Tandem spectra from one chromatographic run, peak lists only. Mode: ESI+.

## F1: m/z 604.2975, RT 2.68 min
261.1038:100 326.1571:88 489.2306:79 227.0793:79 233.1055:66 197.1016:63 604.2977:60 136.0391:58 169.1025:56 360.1807:47 441.2278:33 490.2337:24 70.0136:24 461.2339:20

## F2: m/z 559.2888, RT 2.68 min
247.0903:100 235.0854:81 155.0484:77 401.1763:70 136.0390:58 120.0408:58 193.0696:54 183.1202:48 304.1165:47 86.0494:41 244.1077:40 127.0482:38 245.0938:38 129.0641:35

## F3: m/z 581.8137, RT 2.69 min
496.7581:100 497.2599:58 155.0481:52 143.0823:46 183.1209:43 171.0451:41 244.1090:39 129.0642:39 411.7183:36 86.0492:33 555.2858:32 211.1190:30 357.2009:29 120.0410:26

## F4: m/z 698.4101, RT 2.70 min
312.1768:100 528.3004:58 217.0939:58 211.1188:45 318.1516:45 183.1201:32 482.2928:27 268.1465:24 313.1796:18 294.1647:18 529.3027:17 383.2190:15 171.0822:9 698.4057:9

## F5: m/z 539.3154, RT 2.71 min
155.0480:100 183.1201:69 329.1686:52 272.1423:46 254.1297:41 539.3160:38 127.0485:35 169.1025:29 226.1312:28 129.0643:27 268.1466:24 70.0138:22 86.0492:20 211.1189:19

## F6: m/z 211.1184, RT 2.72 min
154.0399:100 138.0913:40 211.1186:39 70.0135:26 183.1204:24 98.0156:23 86.0492:23 155.1214:15 153.0320:13 155.0457:11 114.0503:11 127.0479:6 137.0343:4 139.0945:4

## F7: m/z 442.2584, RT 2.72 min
173.0614:100 86.0494:68 129.0644:54 186.0955:37 120.0411:34 70.0139:27 183.1200:23 155.0486:23 127.0483:20 229.1309:18 110.0292:17 136.0392:16 211.1186:16 157.0639:15

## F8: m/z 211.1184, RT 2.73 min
154.0402:100 211.1184:39 138.0914:37 183.1200:27 70.0136:25 86.0491:20 98.0155:19 155.1207:14 114.0502:13 153.0322:13 155.0456:9 127.0491:6 137.0339:5 139.0943:4

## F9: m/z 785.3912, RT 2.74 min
785.3914:100 417.2083:53 710.3566:35 229.0771:31 597.2701:27 201.0793:15 369.1651:14 521.2679:14 342.1708:14 711.3592:13 418.2105:12 466.2240:12 240.1122:10 682.3609:10

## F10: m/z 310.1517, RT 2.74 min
244.1444:100 147.0779:54 129.0644:49 217.1087:44 120.0412:38 104.0099:32 70.0136:30 84.0328:26 130.0486:19 245.1468:19 226.1312:17 86.0493:15 245.1075:13 110.0304:9

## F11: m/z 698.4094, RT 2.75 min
312.1766:100 217.0932:68 528.3000:56 211.1181:50 183.1198:45 318.1513:42 244.1075:32 155.0482:30 268.1464:28 482.2934:27 129.0642:23 294.1642:20 244.0721:19 313.1780:19

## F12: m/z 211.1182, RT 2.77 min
154.0403:100 211.1187:77 70.0137:70 138.0913:67 114.0504:55 183.1203:36 98.0160:26 86.0489:16 166.0909:14 153.0315:13 155.1210:13 71.9931:11 155.0445:10 194.0899:8

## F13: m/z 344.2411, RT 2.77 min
86.0492:100 229.1315:32 199.1535:29 70.0134:10 231.1466:10 87.0526:6 129.0640:4 230.1349:4 183.1205:4 120.0416:3 200.1564:3 110.0294:3 84.0331:3 227.1523:2

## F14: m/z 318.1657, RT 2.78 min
188.0418:100 86.0493:63 146.0247:33 120.0410:25 129.0644:15 159.0587:14 157.1003:12 189.0454:12 144.0455:10 110.0298:10 84.0327:9 205.0716:9 132.0433:7 70.0132:7

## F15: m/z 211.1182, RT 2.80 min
211.1189:100 138.0912:68 154.0400:55 70.0136:53 114.0506:45 98.0158:38 183.1202:31 71.9937:12 155.1211:11 153.0324:9 127.0488:8 194.0900:8 86.0492:7 155.0434:6

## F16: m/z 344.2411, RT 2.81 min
86.0491:100 229.1321:42 183.1201:32 70.0136:30 199.1536:27 231.1470:10 120.0409:8 129.0651:8 230.1343:7 211.1184:6 110.0298:5 87.0526:5 84.0324:4 200.1560:4

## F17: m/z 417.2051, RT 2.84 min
127.0483:100 155.0484:100 120.0413:26 129.0638:21 70.0136:20 86.0495:17 211.1188:17 263.1203:13 116.0298:11 156.0504:10 217.1094:8 110.0293:7 128.0516:6 201.0975:6

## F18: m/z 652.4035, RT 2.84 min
244.1079:100 169.1023:16 310.1973:15 245.1107:13 440.2441:13 213.1349:12 197.1014:11 147.0420:11 185.1360:8 211.1183:6 183.1210:6 70.0136:5 86.0489:5 541.2957:5

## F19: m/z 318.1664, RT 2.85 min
188.0425:100 146.0250:36 86.0493:23 159.0590:17 189.0459:11 144.0457:9 205.0715:7 132.0435:6 170.0295:5 120.0415:5 130.0271:5 118.0252:4 141.0673:3 147.0285:3

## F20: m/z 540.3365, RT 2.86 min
427.2478:100 183.1204:47 211.1189:46 330.1887:30 428.2508:24 308.1813:14 86.0493:12 540.3362:10 70.0137:10 126.0165:9 195.0855:7 212.1218:6 233.1272:6 331.1921:6

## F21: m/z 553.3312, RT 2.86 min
229.1317:100 212.0779:43 553.3329:34 440.2433:24 325.1729:23 211.1188:18 183.1201:16 309.1308:15 343.1851:14 230.1346:12 184.0792:10 70.0136:9 326.1611:8 195.0491:7

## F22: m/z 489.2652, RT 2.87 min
245.1069:100 136.0390:59 233.1058:46 211.1188:41 183.1200:39 229.1314:37 120.0410:33 217.1089:30 70.0138:30 86.0491:29 261.1038:29 279.1163:24 116.0297:22 263.1194:20

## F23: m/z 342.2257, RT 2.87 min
229.1315:100 70.0135:33 86.0494:27 183.1201:20 230.1344:11 183.0841:6 211.1194:6 120.0413:5 112.0706:5 110.0294:5 129.0635:5 319.0815:5 84.0334:3 72.0299:3

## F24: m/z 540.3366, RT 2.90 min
427.2480:100 183.1205:49 211.1191:47 330.1890:32 428.2507:24 308.1818:14 86.0492:12 70.0136:10 540.3362:9 126.0166:9 233.1270:7 195.0855:7 212.1223:6 331.1919:6

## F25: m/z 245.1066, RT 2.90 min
159.0593:100 154.0402:89 146.0252:71 132.0437:47 188.0425:46 120.0412:38 130.0271:35 118.0249:27 170.0298:24 144.0458:20 142.0295:18 172.0816:14 70.0135:13 153.0330:9

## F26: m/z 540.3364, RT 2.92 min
427.2478:100 183.1203:47 211.1187:46 330.1887:30 428.2511:25 308.1818:15 86.0493:11 540.3372:10 70.0137:10 126.0164:9 195.0855:7 233.1268:6 184.1233:6 331.1916:6

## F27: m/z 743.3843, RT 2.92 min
233.1056:100 658.3300:96 658.8321:79 261.1038:58 143.0825:50 218.0890:42 659.3326:36 428.2429:31 743.3871:30 528.2674:29 200.0759:28 201.0607:27 171.0824:26 427.2477:26

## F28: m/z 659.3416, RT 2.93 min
245.0925:100 217.1089:23 489.2304:17 246.0961:13 268.1466:12 70.0137:7 392.1723:6 490.2328:5 171.0820:5 120.0411:4 387.2298:4 415.2279:4 86.0493:4 169.0654:3

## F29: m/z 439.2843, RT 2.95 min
229.1318:100 326.1935:72 183.1206:20 70.0137:16 211.1193:15 327.1974:14 230.1347:14 86.0492:11 126.0164:8 98.0155:8 120.0409:4 195.0853:4 184.1234:3 129.0647:2

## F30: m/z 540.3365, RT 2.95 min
427.2480:100 211.1189:48 183.1205:46 330.1888:31 428.2505:24 308.1820:15 86.0491:12 70.0137:11 126.0164:9 540.3369:9 195.0858:7 184.1235:6 233.1269:6 312.1769:6

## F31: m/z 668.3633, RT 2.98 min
229.1318:100 212.0780:54 440.2442:45 230.1350:13 184.0795:12 201.0969:11 441.2469:11 343.1854:9 244.1082:8 326.1575:7 309.1320:7 213.0806:6 167.0504:6 70.0137:6

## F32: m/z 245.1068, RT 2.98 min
154.0405:100 120.0413:79 98.0156:19 70.0136:14 153.0322:12 172.0815:12 103.0110:9 245.1081:8 155.0437:8 121.0448:7 217.1101:6 86.0493:5 126.0408:3 137.0346:3

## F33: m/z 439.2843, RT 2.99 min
229.1318:100 326.1937:70 183.1206:46 211.1193:24 70.0136:22 86.0494:16 230.1354:13 327.1965:13 120.0411:9 126.0169:9 98.0154:7 195.0855:5 184.1237:5 129.0639:4

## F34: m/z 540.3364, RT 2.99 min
427.2481:100 211.1191:48 183.1207:48 330.1890:34 428.2508:25 86.0492:17 308.1814:14 70.0137:12 126.0163:11 229.1319:10 540.3363:10 326.1933:9 120.0412:8 195.0860:8

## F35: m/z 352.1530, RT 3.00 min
120.0413:100 188.0428:59 146.0252:18 159.0594:10 86.0493:9 121.0447:8 130.0274:8 205.0711:7 189.0457:6 110.0294:5 103.0102:5 129.0641:5 144.0454:4 157.1008:4

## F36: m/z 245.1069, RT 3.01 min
154.0405:100 120.0413:78 98.0157:22 172.0820:13 153.0321:12 70.0138:11 103.0110:8 155.0436:8 217.1093:8 121.0446:8 245.1075:8 126.0419:3 137.0345:3 111.9851:3

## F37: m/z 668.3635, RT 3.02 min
229.1317:100 212.0783:54 427.2477:43 440.2446:38 244.1080:36 211.1191:24 183.1201:23 245.1092:17 129.0645:16 120.0412:16 86.0497:16 155.0484:14 70.0142:14 136.0393:13

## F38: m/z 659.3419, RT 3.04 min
344.1693:100 659.3420:36 227.0793:35 169.0663:34 141.0666:19 345.1722:17 199.0809:16 491.2462:14 120.0412:12 229.0949:11 316.1512:10 245.1056:9 247.1079:7 217.1090:7

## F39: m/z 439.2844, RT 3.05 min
183.1204:100 211.1190:83 229.1318:49 326.1934:23 116.0301:21 70.0137:20 86.0492:15 184.1238:11 212.1222:11 324.2145:10 230.1349:6 439.2856:6 126.0165:6 327.1964:5

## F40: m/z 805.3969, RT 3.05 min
428.2068:100 429.2093:21 331.1481:16 575.2825:11 805.3973:10 231.0934:9 245.1072:5 203.0952:5 323.1582:4 226.0954:4 404.1553:4 120.0411:4 430.2116:4 475.2338:3

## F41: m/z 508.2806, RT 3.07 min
244.1442:100 136.0392:88 337.2104:72 217.1090:68 365.2073:50 155.0486:38 261.1039:34 233.1057:34 120.0410:29 183.1208:29 245.1075:28 70.0137:26 252.1137:24 229.1313:21

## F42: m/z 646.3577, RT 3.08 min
199.1536:100 86.0490:83 101.0274:64 402.1690:62 205.0712:61 227.1518:57 355.2220:55 136.0387:52 216.0733:50 292.1120:47 188.0421:46 120.0410:36 420.1797:35 242.1276:33

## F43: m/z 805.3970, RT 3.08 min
428.2067:100 429.2085:25 331.1481:14 805.3999:11 575.2820:10 231.0926:10 120.0408:7 229.1310:7 217.1090:6 245.1073:5 803.4238:5 323.1555:5 244.1066:5 344.1711:5

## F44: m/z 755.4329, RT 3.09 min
752.3731:100 490.2330:73 263.1195:60 489.2300:46 261.1038:38 326.1572:37 753.3763:35 264.1227:35 327.1602:27 233.1056:25 262.1069:22 197.1013:21 166.0548:19 169.1029:19

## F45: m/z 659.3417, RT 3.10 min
344.1689:100 227.0791:39 169.0663:39 659.3417:33 141.0665:21 345.1724:19 199.0810:16 120.0412:15 491.2457:14 229.0950:13 316.1505:10 217.1086:9 245.1043:9 247.1074:8

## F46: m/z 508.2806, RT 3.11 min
244.1441:100 136.0393:93 337.2104:75 217.1091:75 183.1202:74 326.1939:59 211.1188:50 365.2065:49 229.1317:43 120.0411:43 233.1056:38 261.1038:38 70.0134:38 155.0486:35

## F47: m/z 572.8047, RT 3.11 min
229.1314:100 215.1143:45 217.1093:41 360.1812:40 136.0387:38 265.0987:38 243.1122:33 263.1191:25 245.1069:23 211.1194:22 183.1202:22 86.0494:22 457.2405:21 244.1427:20

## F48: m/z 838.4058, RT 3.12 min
326.1573:100 263.1194:63 588.3029:48 576.2650:41 197.1010:39 169.1023:28 327.1597:20 229.1320:20 392.1715:19 166.0549:18 348.1440:18 589.3057:16 838.4089:16 577.2686:14

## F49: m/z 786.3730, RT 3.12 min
229.1312:100 344.1689:41 213.0616:34 284.1073:24 487.1775:21 263.1199:14 512.2695:14 244.1077:14 346.1121:14 227.0795:13 230.1347:13 588.3014:13 183.1198:12 217.1095:11

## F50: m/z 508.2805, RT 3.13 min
136.0389:100 244.1442:97 183.1203:85 326.1939:81 337.2106:72 211.1192:68 217.1093:66 229.1317:61 120.0410:60 365.2080:46 233.1061:41 261.1037:41 70.0136:39 155.0482:38

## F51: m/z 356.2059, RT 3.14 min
86.0491:100 197.1015:60 132.0650:31 129.0286:25 83.9966:24 146.0624:22 120.0414:21 112.0704:15 96.0357:15 192.0723:14 129.0652:13 136.0385:13 110.0294:11 354.2265:11

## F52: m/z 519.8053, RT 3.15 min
185.1364:100 116.0301:47 86.0491:46 213.1354:38 263.1187:27 120.0415:24 155.0484:22 129.0645:18 72.0298:14 186.1382:14 410.2419:14 385.2118:12 217.1096:12 70.0136:11

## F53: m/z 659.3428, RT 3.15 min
344.1693:100 229.1315:35 86.0490:33 659.3398:32 120.0417:31 360.1813:30 169.0661:27 263.1193:27 227.0807:25 245.1068:22 129.0652:21 345.1719:20 183.1207:19 211.1188:19

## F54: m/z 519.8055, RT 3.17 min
185.1360:100 86.0494:47 116.0298:43 213.1347:31 120.0407:25 263.1195:20 155.0483:20 129.0642:19 72.0296:18 410.2415:15 217.1087:14 70.0136:14 127.0484:10 385.2108:10

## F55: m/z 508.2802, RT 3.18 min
136.0387:100 120.0413:88 244.1446:69 229.1320:61 183.1206:58 217.1090:56 211.1187:50 337.2100:49 365.2077:42 70.0133:42 86.0492:40 261.1040:39 155.0480:36 245.1065:35

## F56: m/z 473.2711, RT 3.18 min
229.1314:100 217.1095:32 183.1206:28 70.0137:28 86.0490:25 120.0407:22 263.1199:16 201.0963:15 211.1188:13 197.1018:11 376.2124:11 230.1361:11 129.0643:10 169.1022:9

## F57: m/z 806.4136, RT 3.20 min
245.0925:100 489.2301:42 217.1092:15 560.2702:15 806.4151:14 490.2330:12 246.0961:12 247.1228:11 316.1508:9 562.3000:9 392.1737:9 318.1666:9 120.0413:8 219.1249:7

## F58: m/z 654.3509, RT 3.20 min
229.1315:100 299.1228:46 327.1202:30 136.0391:30 427.2479:20 230.1346:13 300.1265:9 70.0136:7 328.1227:6 428.2522:6 328.2094:6 183.1197:5 211.1190:5 330.1884:5

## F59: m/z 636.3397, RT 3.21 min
233.1055:100 261.1037:74 376.1767:38 120.0410:25 211.1192:25 183.1204:25 136.0392:22 233.1415:22 279.1158:20 261.1394:18 234.1083:16 316.1717:15 86.0493:13 116.0300:11

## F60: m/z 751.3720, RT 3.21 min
751.3696:100 489.2290:86 263.1191:85 229.1318:73 261.1031:70 326.1555:49 136.0398:42 233.1068:42 360.1798:41 211.1189:36 169.1025:34 197.1015:32 86.0490:32 244.1091:32

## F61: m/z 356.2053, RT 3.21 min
86.0489:100 197.1011:51 120.0420:33 110.0291:26 83.9967:25 112.0710:25 132.0647:22 84.0329:18 129.0632:17 146.0613:16 70.0144:13 136.0389:11 130.0286:10 211.1542:10

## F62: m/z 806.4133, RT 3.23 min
245.0927:100 489.2299:39 217.1091:14 560.2697:13 806.4145:12 247.1229:12 246.0955:12 490.2329:10 120.0409:9 316.1503:9 392.1720:8 318.1667:8 219.1250:8 562.3008:7

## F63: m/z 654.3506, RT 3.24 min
229.1316:100 299.1230:47 427.2480:39 136.0393:33 360.1802:31 327.1192:30 263.1194:16 211.1188:15 230.1348:14 183.1207:13 322.1617:12 330.1888:11 428.2509:11 70.0135:10

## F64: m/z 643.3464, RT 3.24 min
136.0390:100 181.0680:52 229.1319:39 155.0485:32 292.1126:32 183.1202:26 360.1802:26 211.1193:24 268.1472:23 643.3499:16 521.7739:16 86.0489:15 640.4117:15 275.0840:14

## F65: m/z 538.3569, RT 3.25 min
229.1316:100 211.1187:57 183.1206:47 215.1145:23 70.0136:15 197.1011:14 230.1349:14 120.0410:13 169.1021:12 310.1971:12 86.0495:12 538.3573:11 212.1220:8 136.0385:8

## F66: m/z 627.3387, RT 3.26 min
213.1348:100 185.1364:94 136.0389:93 217.1091:46 521.2594:43 270.1007:39 245.1071:33 521.7607:28 439.7235:26 376.2131:20 261.1044:19 502.2736:18 86.0494:17 337.2096:17

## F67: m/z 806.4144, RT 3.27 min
245.0923:100 489.2309:34 217.1090:18 120.0412:14 246.0957:13 229.1310:12 490.2329:11 360.1795:11 560.2698:11 806.4163:11 247.1227:10 316.1501:10 183.1202:9 326.1931:9

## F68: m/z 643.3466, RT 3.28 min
286.1589:100 183.1202:92 538.2997:48 330.2039:43 120.0412:34 433.2376:29 211.1188:29 425.2106:27 566.2955:24 136.0391:23 453.2063:20 287.1619:17 539.3024:15 181.0676:15

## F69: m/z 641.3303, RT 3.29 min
183.1203:100 286.1590:58 120.0412:43 211.1190:32 330.2043:23 136.0396:19 70.0141:18 538.2997:17 181.0680:15 425.2113:14 245.1070:13 433.2379:13 184.1233:12 217.1088:11

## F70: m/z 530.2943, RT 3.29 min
229.1315:100 155.0482:52 127.0482:33 120.0411:14 230.1348:13 70.0137:11 284.1216:7 86.0496:7 302.1345:6 129.0639:6 183.1207:6 136.0393:6 156.0481:5 217.1092:5

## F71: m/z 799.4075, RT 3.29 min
279.1161:100 233.1059:27 539.2476:25 261.1033:17 280.1194:17 261.1393:16 358.2016:11 233.1420:9 360.1806:9 540.2511:9 442.1909:6 120.0411:6 70.0142:6 799.4127:5

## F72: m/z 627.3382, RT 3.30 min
136.0390:100 185.1368:83 213.1348:81 217.1091:46 270.1006:40 360.1806:36 624.0366:30 86.0490:29 521.2603:28 229.1312:27 245.1068:27 183.1209:25 120.0407:24 70.0136:21

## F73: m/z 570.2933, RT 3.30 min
360.1803:100 263.1196:96 473.2704:41 361.1828:21 70.0135:19 197.1019:17 229.1305:17 217.1098:17 169.1029:15 376.2132:15 183.1196:14 264.1226:14 245.1075:13 136.0394:12

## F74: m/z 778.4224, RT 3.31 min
292.1122:100 421.1639:65 136.0387:63 778.4276:60 181.0677:33 568.3337:32 534.2534:27 258.0878:25 244.1088:23 197.1014:22 647.3408:21 568.8376:20 169.1023:19 422.1679:18

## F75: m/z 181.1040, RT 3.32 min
111.0501:100 181.1044:32 96.0232:21 95.0154:19 68.9926:11 163.0908:10 137.0711:9 148.0654:8 147.0574:8 112.0532:7 151.0891:6 121.0369:5 138.0785:4 152.0971:4

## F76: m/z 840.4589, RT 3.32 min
244.1076:100 213.1346:31 136.0392:21 245.1092:20 652.3466:18 185.1360:17 840.4620:16 652.8474:14 376.2125:12 217.1084:11 734.3815:9 733.8810:9 147.0420:8 530.2824:7

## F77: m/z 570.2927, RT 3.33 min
263.1196:100 360.1805:85 473.2713:65 169.1025:27 197.1013:23 376.2115:22 361.1836:20 217.1090:18 70.0135:18 229.1318:17 120.0408:16 211.1192:15 245.1074:15 474.2749:13

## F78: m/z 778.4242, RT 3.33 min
292.1116:100 421.1644:82 136.0396:73 326.1922:66 778.4232:66 244.1085:61 181.0685:40 169.1029:35 360.1812:28 229.1313:27 86.0492:26 197.1015:26 263.1189:25 534.2546:25

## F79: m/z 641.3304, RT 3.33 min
263.1200:100 136.0390:59 183.1207:58 120.0413:39 213.1339:27 185.1363:26 286.1601:24 86.0495:22 264.1230:21 211.1180:19 426.1949:19 70.0134:18 217.1085:16 155.0479:15

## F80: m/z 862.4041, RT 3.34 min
263.1196:100 326.1568:57 372.1451:33 471.2189:27 169.1020:22 443.2213:20 600.2681:18 197.1015:17 588.3022:16 264.1224:15 327.1600:11 298.1599:10 166.0541:10 472.2224:8

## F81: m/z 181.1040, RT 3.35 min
151.0528:100 111.0501:92 181.1043:41 166.0781:27 96.0232:18 95.0159:17 163.0910:10 68.9929:10 147.0578:8 137.0704:8 148.0659:7 123.0522:6 152.0554:6 112.0531:6

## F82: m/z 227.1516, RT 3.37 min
86.0498:100 154.1263:78 114.0510:59 182.1245:56 182.0544:22 71.9926:21 98.0515:18 227.1524:13 87.0536:11 225.1150:10 84.0329:9 112.9906:8 112.0694:7 155.1298:7

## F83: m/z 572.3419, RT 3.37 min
473.2713:100 263.1198:73 187.0793:73 120.0412:63 360.1804:53 70.0135:48 217.1091:46 169.1023:46 116.0306:40 197.1008:39 376.2126:35 183.1197:30 245.1076:29 229.1318:28

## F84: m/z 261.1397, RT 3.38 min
120.0410:100 188.1151:24 103.0110:11 105.0269:8 121.0443:8 132.0435:7 114.0505:7 112.9940:7 114.0015:6 98.9309:6 216.1135:5 116.9454:4 233.1424:4 170.0744:4

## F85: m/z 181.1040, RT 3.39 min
111.0500:100 151.0526:43 181.1048:34 95.0155:23 96.0235:20 166.0790:17 163.0926:14 68.9931:14 147.0563:11 137.0704:11 148.0645:7 121.0367:6 151.0896:6 112.0534:5

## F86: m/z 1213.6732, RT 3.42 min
594.3241:100 1213.6733:66 838.4514:32 595.3269:29 365.2075:26 984.5626:17 839.4543:13 609.3409:12 337.2096:11 985.5660:11 230.0904:10 1001.5156:9 1002.5218:6 596.3306:5

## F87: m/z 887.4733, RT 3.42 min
887.4727:100 480.2769:47 365.2069:38 337.2105:25 229.1314:15 481.2807:11 772.4080:11 261.1041:10 211.1193:10 552.3723:8 366.2089:8 627.3514:8 245.1084:8 244.1078:8

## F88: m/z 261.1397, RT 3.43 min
120.0408:100 188.1148:26 98.9307:14 112.9936:13 116.9455:12 103.0102:12 121.0439:11 105.0274:10 132.0429:8 134.9582:8 114.0502:7 86.0486:7 216.1128:6 114.0003:5

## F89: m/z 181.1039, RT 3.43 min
111.0498:100 151.0531:38 181.1036:35 166.0784:24 96.0237:22 147.0561:18 98.9309:17 68.9924:14 148.0650:13 95.0155:12 163.0905:11 137.0704:11 138.0784:8 152.0575:7

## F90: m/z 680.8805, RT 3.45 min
116.0301:100 187.1158:69 215.1144:56 330.1524:52 229.1317:51 86.0490:44 326.1939:44 211.1188:42 312.1409:35 183.1206:34 607.3210:23 680.8791:22 439.2845:22 197.1020:21

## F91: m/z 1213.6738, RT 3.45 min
594.3238:100 1213.6713:63 595.3267:35 838.4515:34 365.2073:28 984.5659:18 609.3391:17 839.4529:15 337.2096:13 1001.5171:11 230.0900:11 985.5667:10 596.3304:7 366.2119:6

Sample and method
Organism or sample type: Paenibacillus peoriae
Acquired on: impact HD
Setting: growth temperature 28 C
Strain: DSM 8320
Extract: methanol
Medium: DSMZ medium 1
Dataset: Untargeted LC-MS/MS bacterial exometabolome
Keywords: Natural products
Accession: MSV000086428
